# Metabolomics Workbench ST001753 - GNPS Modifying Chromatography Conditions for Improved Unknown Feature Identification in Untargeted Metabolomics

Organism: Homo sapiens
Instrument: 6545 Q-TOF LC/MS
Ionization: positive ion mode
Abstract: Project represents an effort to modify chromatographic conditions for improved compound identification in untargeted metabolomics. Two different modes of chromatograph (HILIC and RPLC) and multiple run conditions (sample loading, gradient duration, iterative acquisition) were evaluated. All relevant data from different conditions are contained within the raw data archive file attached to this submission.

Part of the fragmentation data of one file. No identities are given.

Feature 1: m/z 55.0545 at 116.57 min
> 53.0383 999

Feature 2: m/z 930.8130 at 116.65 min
> 60.0821 98
> 74.0965 178
> 90.9759 98
> 173.1268 213
> 177.1175 120
> 264.2602 181
> 596.4703 135
> 599.5010 194
> 600.4990 97
> 603.5322 253
> 728.8004 100
> 867.8401 119
> 881.7551 454
> 930.8221 999

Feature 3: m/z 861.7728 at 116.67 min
> 46.0660 999
> 71.0834 60
> 74.0973 34
> 86.0976 162
> 200.9476 65
> 228.9570 31
> 535.4587 23
> 570.3468 31
> 577.5031 26
> 593.4426 32
> 601.5161 50
> 618.6979 23
> 828.6977 35
> 830.6974 23

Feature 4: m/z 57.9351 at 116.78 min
> 42.0345 147
> 43.0419 66
> 44.0494 11
> 57.9349 999

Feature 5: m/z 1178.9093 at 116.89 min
> 189.1295 110
> 269.2118 90
> 330.2785 69
> 331.2521 57
> 361.2693 109
> 364.2624 224
> 387.2857 139
> 484.2869 67
> 570.3951 69
> 609.5204 146
> 750.5423 999
> 751.5444 210
> 1043.2693 60
> 1178.9023 803

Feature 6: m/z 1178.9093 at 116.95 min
> 325.1562 110
> 361.2770 84
> 364.2651 112
> 387.2866 261
> 390.2748 136
> 568.3664 40
> 570.3908 84
> 571.3894 83
> 609.5242 247
> 750.5401 999
> 751.5524 129
> 876.6811 37
> 1042.9388 47
> 1178.9032 672

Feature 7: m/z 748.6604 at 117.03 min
> 46.0651 999
> 184.0699 172
> 219.2074 61
> 252.8739 59
> 369.3497 219
> 370.3448 49
> 385.2705 100
> 400.8418 66
> 407.2047 119
> 541.0688 49
> 629.5358 48
> 729.0427 51
> 731.5443 55
> 732.8204 91

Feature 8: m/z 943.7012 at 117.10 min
> 57.0699 33
> 90.0911 94
> 336.9278 32
> 482.8428 36
> 597.4873 30
> 599.5045 70
> 623.5066 37
> 647.4927 43
> 808.5829 32
> 875.7051 999
> 876.7132 165
> 877.0698 32
> 911.7560 32
> 927.7398 41

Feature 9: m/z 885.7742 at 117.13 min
> 262.2483 55
> 264.2701 247
> 266.2750 91
> 277.2070 73
> 438.8542 78
> 586.5906 300
> 587.5927 232
> 588.5875 77
> 589.4813 87
> 625.5137 88
> 867.8358 999
> 868.8227 98
> 869.7301 108
> 885.7657 441

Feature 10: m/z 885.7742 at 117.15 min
> 82.9418 47
> 239.2356 50
> 265.2659 62
> 283.0115 55
> 362.9250 46
> 477.9284 101
> 575.4853 47
> 587.5939 365
> 589.4661 48
> 605.5443 74
> 768.1040 101
> 867.8328 555
> 868.8243 58
> 885.7726 999

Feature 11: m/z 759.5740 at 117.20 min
> 86.0956 38
> 166.0616 46
> 184.0725 999
> 185.0770 100
> 226.9448 22
> 275.0627 29
> 342.0048 36
> 357.0664 33
> 503.1041 38
> 583.0582 45
> 623.1743 44
> 713.9683 32
> 759.5720 536

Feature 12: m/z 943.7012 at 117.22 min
> 60.0806 43
> 72.0799 37
> 90.0908 133
> 90.1172 40
> 99.0812 47
> 121.1005 63
> 184.0742 39
> 337.2747 49
> 341.2032 55
> 599.5013 221
> 647.4977 80
> 875.7087 999
> 876.7036 214
> 927.7319 59

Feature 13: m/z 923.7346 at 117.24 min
> 46.0657 999
> 55.0564 173
> 97.0629 47
> 125.0571 181
> 200.9523 158
> 313.2701 108
> 331.2509 88
> 481.2446 51
> 548.2388 52
> 597.4920 68
> 621.4911 58
> 645.4669 60
> 817.7976 61
> 905.8524 34

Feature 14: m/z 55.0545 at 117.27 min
> 53.9396 726
> 54.9382 999
> 54.9738 20

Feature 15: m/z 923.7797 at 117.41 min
> 46.0658 999
> 47.0715 48
> 259.2013 44
> 313.2693 24
> 605.5482 22
> 626.5142 32
> 791.9985 24
> 905.8495 20
> 923.7859 154

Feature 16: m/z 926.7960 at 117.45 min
> 46.0662 26
> 74.0965 999
> 100.1118 124

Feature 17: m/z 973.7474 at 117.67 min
> 46.0656 999
> 47.0687 66
> 86.0921 48
> 121.0512 876
> 608.5679 46
> 632.6233 44
> 645.4830 70
> 667.8831 38
> 769.8034 73
> 770.0742 55
> 838.8362 44
> 877.5889 67
> 937.9919 48
> 956.7990 37

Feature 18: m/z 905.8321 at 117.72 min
> 261.2223 176
> 574.4872 167
> 577.5178 205
> 578.5224 136
> 599.4991 119
> 600.5090 119
> 603.5320 323
> 604.5355 461
> 605.5493 403
> 606.5518 999
> 838.7344 164
> 856.7487 459
> 857.7501 114
> 905.8416 294

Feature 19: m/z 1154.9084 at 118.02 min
> 165.0898 99
> 337.2752 136
> 338.2743 52
> 390.2781 205
> 453.3249 38
> 460.2854 114
> 515.3111 61
> 570.3906 115
> 585.5183 132
> 708.5208 44
> 726.5422 999
> 727.5405 84
> 1074.4279 35
> 1154.9014 643

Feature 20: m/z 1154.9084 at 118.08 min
> 121.1021 86
> 137.0959 102
> 292.2949 129
> 337.2711 346
> 352.0760 84
> 390.2733 87
> 391.2819 90
> 413.8677 110
> 429.3703 145
> 460.2780 133
> 585.5226 162
> 726.5420 999
> 727.5467 130
> 1154.9088 944

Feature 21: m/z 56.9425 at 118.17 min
> 41.0401 707
> 56.9424 999

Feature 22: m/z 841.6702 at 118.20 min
> 140.0646 67
> 213.9783 23
> 294.9392 17
> 336.9277 21
> 426.0306 16
> 515.2547 21
> 566.9505 29
> 579.8626 25
> 615.4919 49
> 655.5549 38
> 688.4868 18
> 745.4664 26
> 809.2775 17
> 841.6689 999

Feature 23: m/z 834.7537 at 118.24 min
> 57.0323 627
> 81.0686 637
> 184.0712 836
> 416.8654 294
> 536.4752 660
> 539.4780 506
> 548.4615 285
> 560.4715 596
> 561.4690 894
> 562.4838 335
> 577.5110 999
> 604.5408 626
> 605.5410 421
> 651.5233 377

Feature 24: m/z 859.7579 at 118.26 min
> 93.0680 174
> 111.1172 110
> 165.1582 162
> 299.2499 239
> 460.8462 156
> 559.4548 116
> 560.4714 105
> 561.4823 735
> 562.4905 999
> 563.4901 191
> 599.5039 223
> 600.5068 436
> 842.7257 404
> 859.7509 645

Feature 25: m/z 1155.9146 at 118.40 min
> 90.9592 91
> 337.2711 228
> 338.2725 232
> 390.2699 205
> 428.3544 107
> 460.2801 100
> 571.3808 153
> 585.5161 212
> 586.5205 161
> 608.8712 113
> 726.5435 595
> 727.5441 999
> 1053.6525 90
> 1155.9065 759

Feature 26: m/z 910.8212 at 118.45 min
> 46.0662 270
> 96.0911 85
> 137.1302 73
> 151.1133 54
> 264.2662 503
> 265.2675 97
> 612.6036 283
> 627.5270 67
> 628.6057 55
> 630.6149 74
> 892.8440 999
> 893.7158 102
> 893.7966 58
> 893.8430 220

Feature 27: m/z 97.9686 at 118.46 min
> 44.0490 227
> 55.9350 999
> 56.9427 690
> 64.9775 91

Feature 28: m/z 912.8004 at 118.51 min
> 46.0660 38
> 59.0621 99
> 60.0557 102
> 60.0816 999
> 61.0837 45
> 207.2115 27
> 444.2044 22
> 597.4902 26
> 629.5385 28
> 752.6401 39
> 883.5429 22
> 894.8502 155
> 895.7272 21

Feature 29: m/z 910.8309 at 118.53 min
> 46.0659 36
> 47.0680 52
> 67.0539 65
> 264.2683 197
> 293.2830 67
> 327.2270 36
> 604.2286 42
> 612.6086 270
> 613.6069 99
> 650.4666 32
> 876.6285 40
> 892.6586 33
> 892.8462 999
> 893.8531 277

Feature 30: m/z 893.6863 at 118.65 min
> 105.0690 58
> 293.2231 86
> 311.2370 186
> 549.4848 745
> 573.4851 66
> 575.5015 64
> 597.4819 53
> 599.4978 70
> 621.4805 74
> 623.5025 53
> 825.6932 999
> 826.7019 281
> 877.7280 96
> 893.6909 734
